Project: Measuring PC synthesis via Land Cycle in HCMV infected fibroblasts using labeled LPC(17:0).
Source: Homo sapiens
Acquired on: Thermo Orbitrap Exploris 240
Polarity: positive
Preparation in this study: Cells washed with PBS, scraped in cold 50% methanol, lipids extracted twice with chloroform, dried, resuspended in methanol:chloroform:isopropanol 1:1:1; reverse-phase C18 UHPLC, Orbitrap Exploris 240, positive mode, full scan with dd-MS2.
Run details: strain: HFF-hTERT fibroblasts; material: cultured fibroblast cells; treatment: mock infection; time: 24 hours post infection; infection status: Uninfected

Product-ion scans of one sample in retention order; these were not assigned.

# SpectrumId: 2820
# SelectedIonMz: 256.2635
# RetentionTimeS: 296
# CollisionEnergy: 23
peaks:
256.2632 = 100

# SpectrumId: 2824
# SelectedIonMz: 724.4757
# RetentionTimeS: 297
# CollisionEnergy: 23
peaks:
104.1071 = 4, 117.0537 = 3,
184.0733 = 100, 202.0887 = 6,
206.0874 = 4, 273.7163 = 3,
314.0761 = 3, 422.2701 = 3,
563.1534 = 4, 563.3589 = 9,
576.1786 = 4, 647.4529 = 8,
675.4449 = 8, 690.4698 = 40

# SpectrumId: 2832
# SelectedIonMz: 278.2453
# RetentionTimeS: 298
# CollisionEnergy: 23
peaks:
57.0087 = 10, 105.8778 = 9,
117.1570 = 10, 278.2451 = 100

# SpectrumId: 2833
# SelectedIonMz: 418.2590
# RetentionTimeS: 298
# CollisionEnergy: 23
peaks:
58.9037 = 100, 137.0724 = 91,
163.9752 = 97, 191.8271 = 94

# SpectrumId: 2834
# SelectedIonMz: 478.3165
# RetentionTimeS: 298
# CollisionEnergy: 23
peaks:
72.0425 = 59, 93.9633 = 68,
97.9521 = 60, 132.9199 = 57,
146.9816 = 76, 151.1923 = 63,
181.0676 = 60, 195.9579 = 63,
202.0889 = 100, 327.1581 = 57,
358.1513 = 74, 414.2151 = 69,
446.2406 = 84

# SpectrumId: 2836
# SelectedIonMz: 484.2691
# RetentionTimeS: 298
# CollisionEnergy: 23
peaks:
66.0334 = 17, 125.9646 = 16,
133.8399 = 16, 153.0363 = 17,
160.1183 = 19, 164.8616 = 16,
231.9400 = 18, 254.9781 = 20,
452.7750 = 22, 484.2758 = 100

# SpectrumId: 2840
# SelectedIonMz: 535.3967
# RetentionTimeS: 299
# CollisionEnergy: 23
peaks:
104.1066 = 3, 184.0730 = 2,
199.8253 = 2, 210.2340 = 1,
236.1092 = 2, 299.0616 = 4,
308.1912 = 1, 383.1143 = 1,
394.3045 = 2, 431.0357 = 1,
477.2863 = 2, 535.3965 = 100

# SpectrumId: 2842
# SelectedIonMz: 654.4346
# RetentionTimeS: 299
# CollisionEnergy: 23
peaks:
106.0169 = 8, 184.0733 = 100,
185.0769 = 12, 251.9610 = 8,
424.5202 = 6, 608.2255 = 7,
622.4069 = 29

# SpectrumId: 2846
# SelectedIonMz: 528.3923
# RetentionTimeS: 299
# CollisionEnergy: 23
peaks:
62.9440 = 41, 89.0598 = 100,
94.8705 = 44, 133.0860 = 61,
177.1122 = 66, 202.0657 = 89,
219.9253 = 53, 262.8036 = 46,
415.0299 = 42, 485.2627 = 64,
528.3965 = 47

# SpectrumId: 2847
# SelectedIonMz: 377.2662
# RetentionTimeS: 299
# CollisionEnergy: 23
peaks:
57.9437 = 2, 69.9316 = 1,
90.0618 = 2, 102.9798 = 2,
109.9770 = 2, 180.9492 = 2,
209.1179 = 2, 229.2135 = 1,
377.2663 = 100

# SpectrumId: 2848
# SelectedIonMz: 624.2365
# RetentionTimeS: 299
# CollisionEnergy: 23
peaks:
68.9190 = 11, 77.8941 = 11,
117.1205 = 10, 184.0734 = 100,
326.8612 = 12, 369.1223 = 14

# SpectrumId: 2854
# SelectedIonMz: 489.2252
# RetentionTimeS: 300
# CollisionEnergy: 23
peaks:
59.0290 = 3, 108.1150 = 3,
113.1054 = 3, 219.9646 = 3,
267.1228 = 7, 400.9840 = 4,
403.3789 = 3, 418.9959 = 4,
447.2498 = 5, 489.2250 = 100

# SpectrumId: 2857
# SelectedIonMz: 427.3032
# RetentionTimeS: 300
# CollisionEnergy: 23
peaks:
57.0419 = 2, 67.9714 = 2,
123.8313 = 2, 155.0410 = 2,
252.2854 = 2, 281.7770 = 2,
282.8021 = 2, 324.3260 = 42,
423.7810 = 2, 427.3029 = 100

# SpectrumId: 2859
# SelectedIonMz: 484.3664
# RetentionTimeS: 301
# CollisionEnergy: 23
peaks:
89.0598 = 94, 133.0859 = 84,
197.8602 = 57, 247.7417 = 61,
377.2274 = 57, 467.3561 = 100

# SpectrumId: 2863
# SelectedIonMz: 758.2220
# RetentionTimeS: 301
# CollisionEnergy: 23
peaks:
184.0733 = 5, 221.0847 = 14,
239.0952 = 16, 281.0513 = 35,
295.1035 = 10, 299.0617 = 94,
355.0708 = 38, 359.0292 = 15,
369.1218 = 7, 415.0367 = 27,
429.0888 = 80, 430.3557 = 5,
495.7986 = 4, 503.1067 = 100,
504.1052 = 5, 556.0929 = 5,
570.0176 = 4, 758.2199 = 67

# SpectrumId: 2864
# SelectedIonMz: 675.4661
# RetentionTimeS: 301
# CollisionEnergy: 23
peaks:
120.9460 = 2, 184.0733 = 100,
200.0695 = 2, 300.8760 = 2,
323.1855 = 4, 324.1882 = 3,
369.3215 = 2, 434.1891 = 4,
489.2466 = 4, 490.2514 = 3,
528.3035 = 4, 546.3156 = 3,
616.3687 = 2

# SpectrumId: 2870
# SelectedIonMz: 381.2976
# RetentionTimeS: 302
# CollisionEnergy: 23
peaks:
96.9424 = 2, 99.9679 = 2,
120.9793 = 2, 144.9922 = 2,
223.8673 = 2, 230.1709 = 2,
381.2980 = 100

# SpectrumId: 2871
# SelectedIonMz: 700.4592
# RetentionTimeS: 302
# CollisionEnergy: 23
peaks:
116.9417 = 2, 161.1514 = 3,
184.0734 = 28, 219.1743 = 3,
239.0955 = 3, 293.1195 = 10,
327.8390 = 3, 432.4811 = 3,
441.1716 = 19, 450.5326 = 2,
458.1844 = 5, 459.1821 = 100,
641.3716 = 3, 700.4490 = 16

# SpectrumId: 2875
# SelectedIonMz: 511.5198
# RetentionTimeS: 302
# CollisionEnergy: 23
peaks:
102.9376 = 10, 104.1069 = 84,
105.1104 = 18, 154.0215 = 11,
156.0708 = 11, 184.0733 = 100,
185.0770 = 14, 242.9406 = 10,
256.2630 = 16, 312.2978 = 31,
493.3473 = 59

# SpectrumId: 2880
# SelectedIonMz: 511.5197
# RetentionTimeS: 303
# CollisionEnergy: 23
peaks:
55.9496 = 49, 74.0776 = 54,
75.9501 = 47, 184.0733 = 64,
327.2009 = 100, 392.2571 = 60,
458.1494 = 54

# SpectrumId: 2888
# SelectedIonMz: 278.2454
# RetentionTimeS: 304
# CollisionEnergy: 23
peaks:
74.0316 = 46, 134.0800 = 41,
149.0234 = 100, 180.1161 = 42

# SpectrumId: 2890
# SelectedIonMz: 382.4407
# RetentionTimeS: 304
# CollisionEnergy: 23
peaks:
52.0639 = 2, 71.0033 = 2,
98.8834 = 2, 103.0640 = 2,
202.0657 = 5, 256.2438 = 3,
326.9315 = 2, 349.3631 = 3,
382.4406 = 100

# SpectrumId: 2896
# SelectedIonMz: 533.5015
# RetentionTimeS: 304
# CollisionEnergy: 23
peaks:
95.1059 = 11, 154.0963 = 11,
289.8163 = 11, 392.3249 = 100,
503.2355 = 11, 528.6234 = 14

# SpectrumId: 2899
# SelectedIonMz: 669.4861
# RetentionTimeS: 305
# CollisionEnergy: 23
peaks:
78.9506 = 1, 88.0915 = 1,
93.0001 = 1, 184.0733 = 100,
185.0767 = 1, 265.9474 = 1,
341.9443 = 1, 412.2202 = 1,
472.9694 = 1, 500.7593 = 1,
511.9633 = 1, 549.0182 = 1,
669.4858 = 45

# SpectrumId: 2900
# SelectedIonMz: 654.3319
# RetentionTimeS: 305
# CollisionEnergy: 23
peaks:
184.0733 = 100, 185.0765 = 8,
255.1734 = 6, 257.0503 = 8,
465.9802 = 7

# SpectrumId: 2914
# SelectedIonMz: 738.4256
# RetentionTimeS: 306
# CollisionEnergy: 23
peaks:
86.9093 = 5, 98.9660 = 4,
102.1276 = 100, 176.8947 = 5,
184.0735 = 19, 210.9731 = 5,
256.3053 = 5, 283.2941 = 5,
373.8765 = 5, 610.8307 = 5,
625.9235 = 5

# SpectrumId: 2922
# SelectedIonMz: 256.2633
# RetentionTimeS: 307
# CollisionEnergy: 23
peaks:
256.2633 = 100

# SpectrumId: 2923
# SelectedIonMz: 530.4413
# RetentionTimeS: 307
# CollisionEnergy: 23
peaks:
104.1069 = 62, 105.1101 = 15,
145.9968 = 12, 164.0085 = 43,
168.1795 = 10, 184.0731 = 51,
238.2588 = 10, 253.7524 = 9,
298.0039 = 10, 308.8523 = 11,
369.3002 = 100, 459.1983 = 13,
471.2827 = 10, 477.9244 = 11,
487.2804 = 54, 512.3935 = 24,
519.5355 = 9

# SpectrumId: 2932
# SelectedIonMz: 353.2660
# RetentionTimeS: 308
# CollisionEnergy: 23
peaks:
353.2661 = 100

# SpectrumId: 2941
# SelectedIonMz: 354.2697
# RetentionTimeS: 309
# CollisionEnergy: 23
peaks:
97.1010 = 1, 111.1167 = 1,
285.0092 = 1, 319.2998 = 1,
336.3260 = 1, 337.3094 = 1,
354.2695 = 100

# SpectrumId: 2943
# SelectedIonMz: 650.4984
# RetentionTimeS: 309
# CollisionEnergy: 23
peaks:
184.0733 = 100, 185.0768 = 2,
650.4995 = 71

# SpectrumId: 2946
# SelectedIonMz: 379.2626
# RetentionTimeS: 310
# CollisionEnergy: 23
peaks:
89.0605 = 1, 147.8620 = 1,
255.7172 = 1, 379.2624 = 100

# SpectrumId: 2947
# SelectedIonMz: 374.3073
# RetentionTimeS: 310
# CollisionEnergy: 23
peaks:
61.9036 = 78, 98.0679 = 100,
117.8420 = 81, 169.7947 = 92,
179.1691 = 96, 194.9357 = 89

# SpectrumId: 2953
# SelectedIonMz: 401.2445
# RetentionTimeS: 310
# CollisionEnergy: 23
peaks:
116.9481 = 1, 145.0472 = 1,
239.2365 = 1, 327.2495 = 1,
345.8987 = 1, 401.2443 = 100

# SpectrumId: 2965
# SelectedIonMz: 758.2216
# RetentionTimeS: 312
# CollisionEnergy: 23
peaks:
84.0190 = 5, 149.0450 = 13,
149.0686 = 5, 167.0557 = 12,
184.0731 = 12, 189.8764 = 5,
221.0845 = 21, 225.0433 = 17,
239.0944 = 32, 281.0505 = 43,
295.1035 = 9, 299.0617 = 100,
341.0181 = 11, 355.0698 = 52,
359.0283 = 45, 401.2451 = 12,
415.0365 = 53, 429.0880 = 77,
481.9429 = 4, 503.1067 = 80,
562.3484 = 5, 758.2208 = 7

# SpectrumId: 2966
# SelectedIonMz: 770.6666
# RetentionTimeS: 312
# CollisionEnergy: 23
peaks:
84.9390 = 2, 85.1013 = 3,
93.9856 = 2, 102.1277 = 100,
136.9378 = 2, 157.0094 = 2,
184.0740 = 4, 202.0888 = 4,
289.7030 = 2, 401.2433 = 3,
480.7606 = 2, 650.6221 = 2,
713.5127 = 4

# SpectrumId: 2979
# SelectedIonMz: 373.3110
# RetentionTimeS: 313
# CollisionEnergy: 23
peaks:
51.0169 = 56, 357.0674 = 72,
373.3108 = 100

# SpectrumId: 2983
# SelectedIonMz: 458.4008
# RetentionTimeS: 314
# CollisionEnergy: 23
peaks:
53.8915 = 11, 60.0319 = 7,
63.0662 = 9, 116.8667 = 8,
161.2085 = 9, 164.1165 = 8,
299.2185 = 8, 334.1564 = 9,
339.3260 = 100, 341.7355 = 8,
387.6704 = 9, 400.9812 = 8

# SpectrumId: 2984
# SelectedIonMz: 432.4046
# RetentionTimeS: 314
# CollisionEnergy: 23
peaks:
60.0640 = 81, 200.8806 = 85,
313.2070 = 100

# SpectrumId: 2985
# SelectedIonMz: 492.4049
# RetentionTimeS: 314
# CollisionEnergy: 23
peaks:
103.9851 = 87, 106.0409 = 83,
160.8615 = 81, 187.7965 = 92,
273.3384 = 92, 364.0934 = 95,
492.4094 = 100

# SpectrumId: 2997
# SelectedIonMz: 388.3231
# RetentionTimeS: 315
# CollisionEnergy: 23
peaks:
68.0253 = 81, 72.8820 = 82,
270.1335 = 77, 373.7875 = 100

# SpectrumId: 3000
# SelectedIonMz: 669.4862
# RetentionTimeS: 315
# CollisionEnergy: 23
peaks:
166.9694 = 2, 170.8247 = 2,
184.0733 = 100, 185.0770 = 2,
300.2840 = 2, 351.8344 = 2,
369.9671 = 2, 410.0745 = 2,
669.4857 = 47

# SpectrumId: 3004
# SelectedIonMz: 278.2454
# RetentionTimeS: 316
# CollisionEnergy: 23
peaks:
68.9852 = 8, 69.9621 = 7,
121.9193 = 7, 177.1644 = 8,
278.2454 = 100

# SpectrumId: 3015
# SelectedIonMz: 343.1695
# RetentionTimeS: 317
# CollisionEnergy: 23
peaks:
148.8951 = 98, 230.0788 = 98,
242.7996 = 97, 279.2382 = 97,
300.2473 = 97, 310.2605 = 100,
320.1603 = 96

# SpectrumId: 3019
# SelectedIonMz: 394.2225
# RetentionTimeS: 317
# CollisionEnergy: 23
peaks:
61.8920 = 44, 202.0888 = 100,
221.8217 = 48, 258.3094 = 48,
324.8258 = 53

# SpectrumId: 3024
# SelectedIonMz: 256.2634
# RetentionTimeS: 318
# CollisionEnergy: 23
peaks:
256.2632 = 100

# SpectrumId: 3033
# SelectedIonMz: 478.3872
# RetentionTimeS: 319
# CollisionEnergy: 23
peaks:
101.9804 = 3, 215.0593 = 3,
215.0737 = 3, 248.8879 = 4,
336.9798 = 4, 378.4362 = 3,
478.3865 = 100

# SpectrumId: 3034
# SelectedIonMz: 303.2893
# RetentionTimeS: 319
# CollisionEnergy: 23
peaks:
54.9386 = 44, 88.9927 = 59,
98.9784 = 50, 125.9507 = 51,
141.1263 = 44, 237.1340 = 100,
259.2426 = 52

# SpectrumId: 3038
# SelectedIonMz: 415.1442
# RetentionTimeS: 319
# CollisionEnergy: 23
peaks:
56.9660 = 1, 119.0853 = 1,
165.0190 = 1, 172.8151 = 1,
189.8547 = 1, 197.8438 = 1,
263.0756 = 1, 334.8503 = 1,
344.9784 = 1, 415.1439 = 100

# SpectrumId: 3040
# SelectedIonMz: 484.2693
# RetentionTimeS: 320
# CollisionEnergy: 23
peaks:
52.8952 = 14, 292.3202 = 15,
348.9428 = 15, 363.9516 = 15,
390.2253 = 16, 394.7303 = 13,
428.2880 = 27, 464.0629 = 14,
484.2757 = 100

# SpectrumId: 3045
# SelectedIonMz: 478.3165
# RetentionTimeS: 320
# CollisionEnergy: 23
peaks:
111.8971 = 100, 367.0556 = 99,
448.1177 = 87

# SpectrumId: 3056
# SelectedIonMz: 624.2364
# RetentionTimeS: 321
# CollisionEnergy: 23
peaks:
99.9341 = 24, 119.1143 = 26,
184.0733 = 100, 193.0994 = 27,
295.1023 = 36, 323.8305 = 27,
394.9171 = 25, 410.1155 = 25,
534.2537 = 27, 547.0800 = 25,
605.5058 = 32

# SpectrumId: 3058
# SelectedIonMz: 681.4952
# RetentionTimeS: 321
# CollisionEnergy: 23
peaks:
177.1120 = 100, 178.1160 = 16,
184.0730 = 88, 185.0767 = 21,
199.1259 = 31, 221.1381 = 74,
243.1517 = 36, 265.1654 = 23,
268.7862 = 14, 309.1911 = 18,
338.1566 = 15, 341.3425 = 32,
342.8347 = 14, 353.2176 = 19,
385.3670 = 14

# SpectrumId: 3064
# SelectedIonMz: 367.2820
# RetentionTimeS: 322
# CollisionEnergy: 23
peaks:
51.0644 = 3, 72.9986 = 3,
102.0601 = 3, 193.9547 = 3,
307.3095 = 3, 308.9225 = 3,
367.2817 = 100

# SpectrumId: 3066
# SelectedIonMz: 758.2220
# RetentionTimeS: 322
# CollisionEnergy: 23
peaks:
102.9019 = 4, 149.0451 = 11,
167.0557 = 8, 184.0732 = 23,
221.0848 = 16, 225.0434 = 11,
239.0950 = 23, 239.1080 = 4,
273.3415 = 4, 281.0512 = 35,
295.1034 = 8, 299.0620 = 100,
341.0183 = 7, 355.0704 = 39,
359.0291 = 36, 415.0366 = 34,
429.0889 = 62, 497.9432 = 4,
503.1072 = 59, 664.9973 = 4,
698.4761 = 4, 758.2217 = 9

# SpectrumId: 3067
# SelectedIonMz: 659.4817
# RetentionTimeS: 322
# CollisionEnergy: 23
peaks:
177.1120 = 100, 184.0733 = 13,
199.1252 = 41, 215.1858 = 13,
219.1227 = 15, 221.1382 = 73,
243.1515 = 20, 265.1656 = 16,
341.3411 = 26, 353.2179 = 21,
385.3678 = 13, 430.0013 = 12,
462.0580 = 12, 520.8024 = 12,
541.8470 = 13, 594.6456 = 12,
641.3970 = 14

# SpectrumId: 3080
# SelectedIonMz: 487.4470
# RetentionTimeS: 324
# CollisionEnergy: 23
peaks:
55.8943 = 27, 124.1293 = 29,
148.9534 = 38, 186.0278 = 28,
225.2267 = 26, 251.9348 = 29,
390.9113 = 29, 436.6895 = 31,
445.2691 = 100

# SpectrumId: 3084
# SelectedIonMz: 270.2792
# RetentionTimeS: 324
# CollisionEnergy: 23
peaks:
270.2791 = 100

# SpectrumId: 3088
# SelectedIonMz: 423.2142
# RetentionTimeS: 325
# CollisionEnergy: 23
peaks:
68.0138 = 3, 89.0598 = 3,
134.9539 = 3, 152.8168 = 3,
157.1336 = 5, 423.2144 = 100

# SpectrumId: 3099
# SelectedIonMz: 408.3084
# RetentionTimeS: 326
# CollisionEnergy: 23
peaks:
61.0768 = 73, 69.0467 = 73,
74.0062 = 70, 95.8911 = 78,
133.1013 = 85, 171.0862 = 100,
278.0346 = 75, 318.7920 = 83

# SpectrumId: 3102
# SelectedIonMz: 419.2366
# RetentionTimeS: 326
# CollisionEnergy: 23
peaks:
83.1000 = 98, 93.9751 = 92,
185.9072 = 85, 363.1706 = 100,
381.0207 = 87

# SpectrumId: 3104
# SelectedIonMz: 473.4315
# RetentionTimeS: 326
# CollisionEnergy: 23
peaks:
58.8997 = 80, 88.9780 = 100,
191.2153 = 88, 218.0305 = 100,
462.9599 = 80

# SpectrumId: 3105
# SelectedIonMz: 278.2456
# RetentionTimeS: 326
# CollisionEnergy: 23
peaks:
55.0171 = 12, 55.9194 = 11,
75.9879 = 12, 103.1088 = 13,
149.0234 = 14, 264.7218 = 13,
278.2457 = 100
